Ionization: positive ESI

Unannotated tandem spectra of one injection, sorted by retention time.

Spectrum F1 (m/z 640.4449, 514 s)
# mass/charge, int
115.112, 7
117.090, 12
173.154, 13
175.131, 5
214.155, 7
233.171, 6
243.176, 11
272.194, 7
637.970, 14
638.471, 15
638.749, 6
640.445, 999

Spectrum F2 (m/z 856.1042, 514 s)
# mass/charge, int
99.080, 480
101.095, 589
115.075, 711
117.091, 524
175.133, 574
215.145, 999
244.164, 605
266.178, 572
273.188, 621
295.200, 445
302.208, 842
324.222, 482
389.252, 604
433.273, 364
447.292, 427
505.340, 622
563.372, 588
607.403, 400
621.415, 577
665.441, 372
679.461, 628
680.464, 367
723.487, 354
737.501, 654
781.525, 425
795.542, 427
852.072, 681
852.581, 806

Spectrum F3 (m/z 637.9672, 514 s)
# mass/charge, int
81.031, 185
99.078, 182
115.110, 901
117.091, 430
173.154, 999
175.132, 286
185.136, 459
186.123, 232
214.157, 487
233.175, 207
243.179, 534
272.195, 276
272.700, 179
301.223, 226
330.240, 163
563.376, 210
621.417, 225
629.459, 284
634.096, 187
634.434, 914
634.762, 971
635.093, 437
635.448, 250
637.967, 928

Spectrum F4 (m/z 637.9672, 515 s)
# mass/charge, int
81.032, 338
99.081, 123
101.094, 130
108.086, 142
115.111, 462
117.091, 277
173.153, 480
175.134, 165
185.134, 288
214.155, 837
231.197, 174
233.177, 255
243.176, 627
272.197, 362
272.700, 170
301.216, 255
330.239, 128
447.292, 131
505.335, 125
629.950, 123
634.094, 276
634.428, 806
634.758, 501
635.090, 281
635.439, 288
637.969, 999

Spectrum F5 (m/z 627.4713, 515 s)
# mass/charge, int
81.031, 475
101.096, 98
115.112, 768
117.090, 355
173.153, 999
174.157, 130
175.132, 160
185.134, 768
214.156, 967
231.196, 315
233.175, 216
243.177, 559
255.157, 52
272.198, 223
289.237, 115
301.218, 145
311.220, 68
347.281, 88
369.263, 77
371.240, 107
387.274, 63
427.303, 56
429.281, 123
445.313, 80
485.346, 80
487.323, 100
503.354, 62
543.384, 61

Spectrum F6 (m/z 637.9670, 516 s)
# mass/charge, int
81.030, 129
99.080, 101
108.087, 100
115.111, 463
117.090, 217
157.120, 94
173.154, 604
175.133, 193
185.134, 315
214.154, 589
231.195, 190
233.176, 195
243.176, 478
272.198, 350
272.701, 106
301.220, 169
301.718, 83
330.239, 96
389.250, 106
487.324, 91
629.452, 168
629.950, 111
634.088, 166
634.424, 676
634.761, 611
635.094, 258
635.438, 170
637.967, 999

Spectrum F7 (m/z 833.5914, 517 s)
# mass/charge, int
81.030, 277
99.079, 453
115.074, 300
117.090, 953
157.123, 518
175.133, 874
186.124, 459
215.146, 999
233.174, 365
244.166, 995
273.187, 985
302.209, 645
302.707, 292
331.232, 455
389.256, 500
447.293, 749
448.293, 254
505.337, 723
563.380, 775
564.380, 285
619.403, 227
621.419, 675
679.460, 575
680.462, 267
737.498, 579
795.547, 515
796.536, 243
830.059, 293

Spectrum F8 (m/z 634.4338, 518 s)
# mass/charge, int
81.031, 502
87.042, 173
99.080, 191
108.085, 335
115.073, 156
115.111, 999
116.116, 148
117.091, 590
137.106, 190
157.121, 144
173.153, 752
174.156, 176
175.133, 333
185.133, 229
186.129, 191
195.148, 251
195.804, 196
214.156, 405
231.192, 284
233.174, 257
243.180, 351
272.196, 271
273.196, 149
301.220, 198
371.241, 144
631.439, 144

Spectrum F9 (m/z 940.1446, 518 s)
# mass/charge, int
81.030, 12
99.077, 21
115.079, 11
117.093, 42
166.129, 10
175.133, 30
217.105, 10
233.173, 14
262.198, 14
291.214, 26
311.301, 10
321.237, 11
389.256, 10
447.290, 14
621.411, 16
710.500, 13
723.480, 15
853.567, 10
867.101, 11
895.605, 10
935.592, 18
935.653, 43
936.642, 37
937.156, 64
937.670, 52
938.159, 31
938.630, 55
940.143, 999

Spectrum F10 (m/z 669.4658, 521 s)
# mass/charge, int
81.031, 14
99.080, 12
108.086, 15
115.076, 14
115.114, 10
117.090, 30
137.109, 13
166.127, 6
173.153, 21
175.132, 18
185.130, 9
195.148, 6
214.153, 25
233.174, 11
243.175, 14
272.202, 9
301.218, 6
389.244, 7
447.294, 9
505.334, 12
666.462, 8
666.988, 47
667.442, 27
667.495, 51
667.767, 10
669.466, 999

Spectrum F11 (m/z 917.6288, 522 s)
# mass/charge, int
87.046, 13
99.084, 8
108.087, 7
115.074, 7
117.090, 20
175.133, 16
233.168, 7
375.240, 8
389.231, 6
417.235, 7
447.814, 7
505.337, 15
535.345, 7
608.402, 7
621.442, 7
709.466, 9
737.509, 8
795.544, 7
825.539, 8
829.553, 10
844.585, 10
913.669, 8
914.513, 6
914.597, 14
914.679, 8
915.151, 31
915.647, 62
917.629, 999

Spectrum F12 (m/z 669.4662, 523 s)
# mass/charge, int
81.032, 6
108.086, 5
115.111, 11
117.092, 9
173.153, 11
175.132, 9
185.135, 5
214.156, 13
233.176, 6
243.176, 10
272.196, 6
666.989, 39
667.489, 30
669.466, 999

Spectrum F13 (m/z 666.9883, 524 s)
# mass/charge, int
81.031, 148
99.080, 141
115.075, 91
115.112, 424
117.090, 447
173.153, 367
175.131, 100
185.137, 100
214.155, 507
233.177, 140
243.178, 368
272.199, 349
272.698, 121
289.235, 94
301.218, 229
371.240, 97
621.420, 100
663.438, 94
663.779, 118
665.451, 141
666.989, 999

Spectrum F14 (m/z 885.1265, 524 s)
# mass/charge, int
87.044, 388
99.080, 467
101.095, 414
115.075, 431
117.089, 999
157.121, 431
175.134, 902
186.123, 446
215.146, 786
233.175, 618
237.160, 423
244.168, 633
266.181, 540
273.186, 720
302.208, 551
389.251, 433
447.294, 629
505.333, 539
563.379, 659
607.404, 438
621.418, 525
679.457, 663
723.490, 532
737.496, 594
781.527, 415
795.541, 530
881.088, 790
881.595, 699

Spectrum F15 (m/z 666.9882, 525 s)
# mass/charge, int
81.030, 118
99.080, 89
108.085, 89
115.112, 282
117.091, 207
137.105, 70
173.153, 319
175.133, 98
185.132, 129
214.154, 417
231.196, 136
233.176, 132
243.178, 298
272.196, 198
289.236, 73
291.219, 73
301.221, 122
330.238, 93
658.483, 87
658.972, 100
663.449, 71
666.990, 999

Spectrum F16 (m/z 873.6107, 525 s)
# mass/charge, int
87.045, 15
99.081, 41
101.095, 49
108.086, 26
115.074, 43
117.092, 46
137.106, 29
157.126, 26
166.127, 18
175.133, 78
176.137, 16
197.146, 16
204.154, 18
233.174, 71
234.176, 23
255.180, 22
262.196, 35
284.205, 15
291.219, 37
320.232, 15
563.377, 17
679.469, 15
869.570, 17
870.068, 17
870.574, 17
871.120, 29
871.622, 43
873.601, 999

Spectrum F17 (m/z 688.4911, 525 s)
# mass/charge, int
81.030, 156
99.080, 243
101.098, 247
115.074, 114
115.111, 599
117.092, 327
173.153, 999
175.135, 173
177.114, 129
185.134, 222
206.141, 184
214.156, 352
231.201, 191
233.172, 147
243.177, 426
272.199, 264
279.182, 111
301.219, 156
331.211, 110
367.719, 154
389.260, 129
429.285, 177
483.305, 129
487.324, 116
505.337, 117
563.382, 126
679.456, 154
685.493, 126

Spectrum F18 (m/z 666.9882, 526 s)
# mass/charge, int
81.029, 63
101.095, 59
108.085, 113
115.111, 277
117.090, 146
173.154, 407
175.132, 117
185.134, 165
214.156, 412
231.197, 91
233.174, 90
243.177, 337
272.198, 245
272.701, 77
301.219, 139
563.379, 58
658.473, 84
658.980, 72
666.988, 999

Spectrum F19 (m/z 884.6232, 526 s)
# mass/charge, int
115.074, 572
117.091, 973
159.138, 368
175.133, 813
179.115, 374
186.124, 608
208.136, 371
215.147, 687
233.173, 607
244.165, 605
266.179, 459
273.185, 672
302.206, 537
324.220, 379
447.291, 664
505.338, 610
561.360, 365
563.376, 850
607.401, 448
621.415, 561
665.448, 432
679.458, 599
723.485, 477
737.508, 777
880.598, 680
881.093, 999
881.589, 654
882.593, 386

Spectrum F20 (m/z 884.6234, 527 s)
# mass/charge, int
87.043, 364
99.080, 496
101.096, 293
115.074, 334
117.090, 679
157.121, 544
175.133, 782
186.126, 337
215.144, 486
233.173, 614
244.167, 894
266.178, 540
273.187, 736
302.208, 467
331.229, 285
389.260, 361
505.333, 579
563.374, 467
607.399, 366
621.416, 413
665.448, 302
679.463, 537
723.482, 479
737.497, 323
880.594, 448
881.093, 999
881.601, 815
882.091, 314

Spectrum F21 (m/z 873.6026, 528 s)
# mass/charge, int
99.080, 21
101.095, 10
108.085, 7
115.075, 16
117.090, 23
137.106, 11
157.125, 7
175.134, 18
195.151, 5
197.146, 6
204.154, 12
215.164, 5
233.175, 25
262.197, 13
291.217, 6
447.295, 7
505.333, 6
563.374, 7
621.420, 10
679.461, 6
680.468, 5
737.504, 7
869.569, 8
870.086, 10
870.569, 8
871.121, 35
871.622, 58
873.601, 999

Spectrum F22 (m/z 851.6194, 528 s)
# mass/charge, int
87.043, 269
99.079, 135
101.096, 175
108.086, 373
115.074, 399
117.090, 563
137.106, 300
157.122, 221
159.135, 128
166.128, 210
175.133, 999
176.135, 103
195.149, 249
204.154, 339
233.175, 806
262.197, 422
291.220, 461
291.719, 116
320.238, 153
349.259, 142
425.309, 130
483.351, 100
541.396, 91
599.435, 91
847.564, 181
848.062, 134
848.553, 106
849.569, 134

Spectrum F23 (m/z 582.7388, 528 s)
# mass/charge, int
81.031, 304
87.043, 173
99.080, 300
108.085, 491
115.075, 290
117.091, 999
137.106, 231
157.105, 150
157.120, 222
175.134, 692
186.123, 484
215.146, 141
233.176, 280
244.167, 159
247.828, 282
267.174, 208
273.186, 237
313.192, 188
380.247, 194
389.250, 340
409.266, 297
409.771, 128
411.357, 227
438.286, 280
447.293, 271
466.305, 130
505.339, 229
525.345, 193

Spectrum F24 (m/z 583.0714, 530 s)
# mass/charge, int
81.030, 383
87.044, 277
108.086, 415
115.073, 241
117.090, 999
157.120, 312
166.127, 197
175.132, 531
186.125, 619
215.142, 395
233.175, 264
244.165, 449
247.832, 446
248.164, 222
267.176, 311
273.187, 264
302.207, 202
313.199, 219
351.224, 372
380.247, 513
389.252, 404
409.267, 195
411.367, 414
438.288, 354
447.292, 380
467.313, 359
496.329, 311
505.330, 289

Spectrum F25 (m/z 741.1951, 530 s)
# mass/charge, int
149.044, 124
167.055, 210
225.043, 183
239.094, 293
281.051, 118
283.033, 54
285.012, 53
295.104, 61
299.062, 999
300.063, 228
301.061, 139
344.976, 88
355.071, 246
356.070, 105
359.029, 265
360.028, 76
415.036, 167
416.036, 59
429.089, 447
430.088, 184
431.089, 116
503.108, 645
504.109, 322
505.105, 178
506.109, 62
562.522, 54
724.574, 50
737.495, 60

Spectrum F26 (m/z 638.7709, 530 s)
# mass/charge, int
81.030, 33
99.078, 54
108.086, 123
115.075, 55
117.090, 82
137.107, 55
157.126, 36
166.128, 69
175.134, 90
186.123, 38
195.150, 36
215.149, 94
233.174, 44
244.167, 57
247.830, 35
267.183, 26
273.185, 60
291.216, 27
389.253, 31
405.246, 35
433.274, 39
445.271, 26
447.294, 46
505.334, 42
521.336, 26
563.376, 35
621.416, 28
638.764, 999

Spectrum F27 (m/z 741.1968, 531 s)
# mass/charge, int
149.044, 203
167.055, 229
225.044, 238
239.095, 314
240.095, 64
262.250, 116
281.052, 172
283.031, 79
285.011, 113
299.062, 999
300.061, 300
301.064, 85
344.978, 158
355.072, 181
356.069, 88
359.028, 357
360.028, 109
361.024, 97
415.036, 243
416.031, 64
429.088, 311
430.087, 135
431.088, 80
503.106, 387
504.107, 145
505.106, 111
737.492, 102
738.492, 87

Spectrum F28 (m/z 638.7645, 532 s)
# mass/charge, int
81.030, 31
87.045, 26
99.081, 29
101.095, 25
108.087, 65
115.072, 37
117.089, 50
133.085, 30
137.106, 41
157.127, 20
166.127, 41
175.131, 32
186.126, 23
195.148, 39
215.149, 17
233.173, 25
244.166, 32
255.157, 16
389.256, 20
433.284, 21
447.290, 20
448.300, 18
505.332, 32
561.372, 21
563.380, 39
621.420, 30
635.429, 23
638.762, 999

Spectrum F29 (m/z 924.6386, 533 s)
# mass/charge, int
99.078, 13
101.097, 12
115.073, 11
117.090, 33
157.125, 12
175.132, 31
204.153, 16
215.142, 9
219.160, 11
233.171, 27
248.182, 8
255.191, 8
291.220, 20
349.260, 10
378.273, 9
425.311, 10
447.290, 11
563.369, 11
621.421, 16
679.455, 9
723.478, 8
873.094, 9
921.639, 9
922.011, 12
922.160, 28
922.665, 54
923.121, 24
924.635, 999

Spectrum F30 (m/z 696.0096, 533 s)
# mass/charge, int
81.033, 181
99.081, 158
101.095, 123
115.112, 283
117.091, 260
166.126, 113
173.153, 357
175.131, 142
185.136, 143
214.156, 346
233.175, 139
243.176, 187
244.167, 113
263.168, 109
272.196, 238
505.331, 139
638.764, 144
639.094, 115
692.116, 110
692.458, 229
693.465, 243
693.960, 190
694.479, 154
696.010, 999

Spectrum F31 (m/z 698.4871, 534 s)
# mass/charge, int
115.111, 10
117.091, 11
166.127, 5
173.153, 11
175.132, 9
185.134, 5
214.155, 12
243.176, 13
272.197, 8
301.220, 6
696.010, 42
696.512, 33
696.787, 6
698.487, 999

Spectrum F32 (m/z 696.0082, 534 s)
# mass/charge, int
81.030, 218
87.043, 121
115.111, 240
117.091, 285
173.155, 282
175.133, 123
214.154, 300
231.193, 126
243.177, 242
272.201, 110
563.374, 132
621.415, 105
638.768, 101
639.099, 131
687.498, 99
687.991, 108
692.463, 125
693.122, 114
693.465, 279
693.535, 102
693.968, 158
696.009, 999

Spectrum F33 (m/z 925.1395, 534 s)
# mass/charge, int
97.064, 7
99.077, 9
108.086, 7
115.074, 10
117.090, 18
137.106, 9
157.122, 13
159.133, 9
166.129, 8
175.136, 18
233.176, 24
291.217, 12
503.328, 8
505.338, 8
621.420, 9
679.462, 11
781.514, 8
837.570, 8
872.595, 8
873.091, 8
921.634, 12
921.997, 19
922.162, 24
922.660, 32
923.156, 22
923.537, 11
923.628, 148
925.138, 999

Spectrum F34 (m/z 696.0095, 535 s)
# mass/charge, int
108.085, 95
115.111, 241
117.091, 222
173.153, 355
175.133, 85
185.135, 152
214.156, 320
231.195, 90
233.175, 145
243.177, 181
272.199, 252
272.702, 113
301.217, 126
395.251, 84
505.337, 107
601.425, 83
621.415, 78
639.103, 100
679.464, 117
687.497, 101
693.460, 224
693.953, 130
696.007, 999

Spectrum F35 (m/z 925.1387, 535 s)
# mass/charge, int
99.080, 9
117.090, 17
157.123, 7
175.134, 25
197.144, 8
204.152, 13
291.217, 12
302.203, 8
378.271, 7
445.285, 7
465.348, 7
491.319, 7
505.329, 9
549.361, 7
621.414, 11
737.501, 9
738.502, 8
781.522, 7
795.547, 9
839.564, 7
921.567, 8
921.658, 7
921.989, 7
922.160, 32
922.659, 31
923.143, 12
923.628, 124
925.137, 999

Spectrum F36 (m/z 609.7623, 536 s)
# mass/charge, int
81.031, 193
87.043, 269
99.080, 320
101.079, 162
108.086, 570
117.091, 999
130.099, 177
137.106, 545
166.128, 349
175.133, 709
186.126, 328
195.144, 192
195.804, 305
204.153, 162
206.139, 133
215.153, 275
219.163, 160
229.825, 132
233.173, 272
234.180, 185
244.165, 137
253.848, 232
389.250, 243
447.296, 212
491.324, 197
505.331, 295
549.352, 225
607.400, 253

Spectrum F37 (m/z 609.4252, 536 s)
# mass/charge, int
81.031, 238
87.044, 506
99.080, 431
101.097, 290
108.085, 598
117.092, 868
118.091, 208
137.107, 999
166.125, 240
175.130, 697
186.123, 317
195.148, 454
196.136, 258
215.146, 637
224.168, 315
233.174, 422
302.209, 280
302.709, 216
313.194, 213
329.192, 218
331.208, 461
375.237, 213
389.251, 491
447.294, 476
448.300, 285
503.317, 208
505.330, 283
607.406, 223

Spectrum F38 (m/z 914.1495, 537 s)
# mass/charge, int
99.080, 502
115.075, 785
117.091, 999
157.121, 663
175.131, 676
186.123, 492
215.146, 795
233.174, 485
244.169, 758
273.189, 780
389.261, 569
447.293, 827
505.336, 524
549.367, 529
563.377, 902
621.414, 815
622.425, 485
665.445, 497
679.461, 907
723.487, 852
737.502, 601
781.522, 910
795.539, 507
839.564, 577
854.577, 495
909.607, 663
910.115, 910
910.609, 778

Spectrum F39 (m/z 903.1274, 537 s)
# mass/charge, int
87.044, 10
99.077, 8
101.098, 12
108.085, 9
115.074, 16
117.090, 35
137.106, 8
157.121, 12
159.139, 8
166.128, 12
175.134, 47
195.151, 10
226.166, 9
233.175, 30
262.195, 12
291.219, 14
302.211, 8
349.259, 10
447.295, 8
679.458, 9
737.503, 11
795.539, 9
899.630, 18
900.142, 50
900.648, 44
901.143, 22
901.614, 203
903.124, 999

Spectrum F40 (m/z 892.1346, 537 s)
# mass/charge, int
99.079, 344
101.095, 299
115.075, 322
117.092, 999
157.122, 300
175.134, 651
186.125, 522
215.145, 675
233.175, 474
244.168, 561
264.182, 243
273.187, 799
302.207, 623
322.224, 212
331.230, 465
360.251, 253
389.256, 351
445.279, 213
447.291, 516
505.338, 499
563.377, 535
621.419, 595
679.460, 453
737.505, 488
795.538, 283
853.586, 336
888.109, 243
888.599, 329

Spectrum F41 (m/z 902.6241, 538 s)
# mass/charge, int
87.044, 7
99.079, 14
101.097, 11
115.077, 16
117.092, 18
157.121, 12
175.134, 32
195.149, 6
197.146, 8
204.156, 6
226.168, 7
233.174, 24
255.195, 7
262.197, 9
273.190, 7
291.217, 15
291.712, 6
447.291, 8
505.332, 8
563.369, 7
621.415, 7
679.460, 9
795.553, 6
899.142, 10
899.633, 16
900.150, 44
900.646, 50
902.623, 999

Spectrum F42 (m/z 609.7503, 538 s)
# mass/charge, int
87.042, 22
99.083, 39
101.095, 31
108.085, 121
115.076, 26
117.090, 105
137.108, 50
157.122, 28
159.136, 19
166.127, 34
175.132, 74
186.124, 29
195.149, 26
195.807, 19
215.145, 36
233.172, 37
244.164, 28
247.828, 21
264.181, 20
273.187, 23
313.202, 29
389.251, 20
433.277, 24
447.295, 31
505.334, 38
549.366, 23
607.400, 23
609.747, 999

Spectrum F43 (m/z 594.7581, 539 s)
# mass/charge, int
87.043, 333
99.080, 560
101.095, 134
108.086, 999
115.074, 185
117.090, 942
137.107, 471
157.107, 174
157.120, 215
166.128, 351
175.131, 444
185.116, 141
186.125, 285
195.152, 315
195.803, 357
196.140, 130
206.139, 304
215.148, 415
233.174, 543
273.186, 328
331.214, 168
389.250, 371
411.366, 703
447.292, 297
503.323, 143
505.338, 226
563.381, 170
564.373, 135

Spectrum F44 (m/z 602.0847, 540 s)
# mass/charge, int
81.031, 190
99.080, 143
108.086, 157
115.074, 127
117.090, 390
137.106, 111
157.121, 109
166.127, 87
175.132, 222
186.125, 255
215.144, 219
228.814, 126
233.174, 142
244.166, 149
247.831, 354
267.176, 164
273.186, 148
302.210, 114
380.244, 115
380.746, 90
389.254, 113
409.271, 125
411.362, 999
412.366, 369
438.289, 151
447.293, 149
467.309, 104
496.331, 92

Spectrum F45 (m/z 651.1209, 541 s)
# mass/charge, int
99.082, 417
115.075, 493
117.091, 999
137.105, 622
157.120, 407
175.134, 667
186.125, 380
215.145, 339
233.174, 585
244.168, 421
247.828, 441
257.837, 339
267.178, 599
291.220, 428
296.860, 390
389.248, 332
411.367, 581
438.285, 322
447.286, 558
467.308, 530
482.314, 438
511.326, 315
540.357, 417
607.402, 335
648.098, 469
648.437, 695
648.768, 609
649.438, 869

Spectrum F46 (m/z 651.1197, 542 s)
# mass/charge, int
87.045, 292
99.080, 300
108.086, 382
115.075, 474
117.091, 699
137.108, 212
157.121, 353
175.134, 999
179.114, 212
233.175, 548
243.160, 243
247.827, 260
267.178, 310
277.181, 237
291.217, 241
335.225, 214
366.232, 208
380.246, 321
395.255, 257
424.269, 245
431.779, 311
453.295, 249
453.795, 264
505.337, 311
648.093, 527
648.431, 421
648.768, 421
649.437, 468

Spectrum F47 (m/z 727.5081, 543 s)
# mass/charge, int
115.111, 9
117.090, 8
173.154, 12
175.135, 5
214.156, 13
233.176, 6
243.176, 10
272.197, 9
672.787, 9
673.116, 9
717.021, 5
724.493, 5
725.030, 45
725.532, 40
727.508, 999

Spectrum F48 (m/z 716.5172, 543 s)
# mass/charge, int
81.031, 328
99.079, 95
101.096, 139
108.085, 81
115.076, 93
115.112, 585
117.091, 360
157.121, 80
173.153, 693
174.159, 80
175.132, 239
185.135, 517
214.156, 999
215.157, 88
231.195, 203
233.173, 158
243.176, 530
272.198, 346
272.701, 100
289.238, 91
301.219, 211
311.222, 85
447.294, 84
487.326, 86
658.108, 97
658.444, 115
714.473, 114
714.971, 99

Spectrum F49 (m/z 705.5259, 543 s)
# mass/charge, int
99.080, 84
101.096, 161
108.086, 113
115.074, 98
115.111, 645
116.116, 86
117.090, 999
118.094, 108
157.123, 63
166.128, 78
173.153, 923
174.146, 78
175.133, 616
176.136, 77
203.164, 103
231.197, 93
232.191, 57
233.174, 374
234.175, 82
291.214, 201
349.262, 61
350.261, 52
407.293, 71
702.136, 310
702.472, 331
702.808, 240
703.144, 61
703.488, 109

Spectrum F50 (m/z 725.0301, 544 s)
# mass/charge, int
81.033, 53
87.043, 34
101.096, 47
115.111, 91
117.091, 73
157.121, 34
173.155, 53
175.132, 55
214.158, 46
231.195, 35
233.175, 45
243.172, 39
272.194, 65
672.787, 45
673.109, 37
673.456, 42
721.486, 730
721.817, 999
722.152, 606
722.488, 396
722.821, 121
723.465, 39
725.031, 281

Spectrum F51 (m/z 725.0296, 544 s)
# mass/charge, int
108.085, 43
115.112, 64
117.090, 66
173.153, 71
175.134, 65
185.136, 49
214.154, 87
243.175, 59
301.220, 31
313.200, 35
330.243, 30
673.122, 33
721.483, 518
721.819, 999
722.151, 579
722.484, 301
722.824, 150
723.162, 62
723.479, 34
725.029, 226
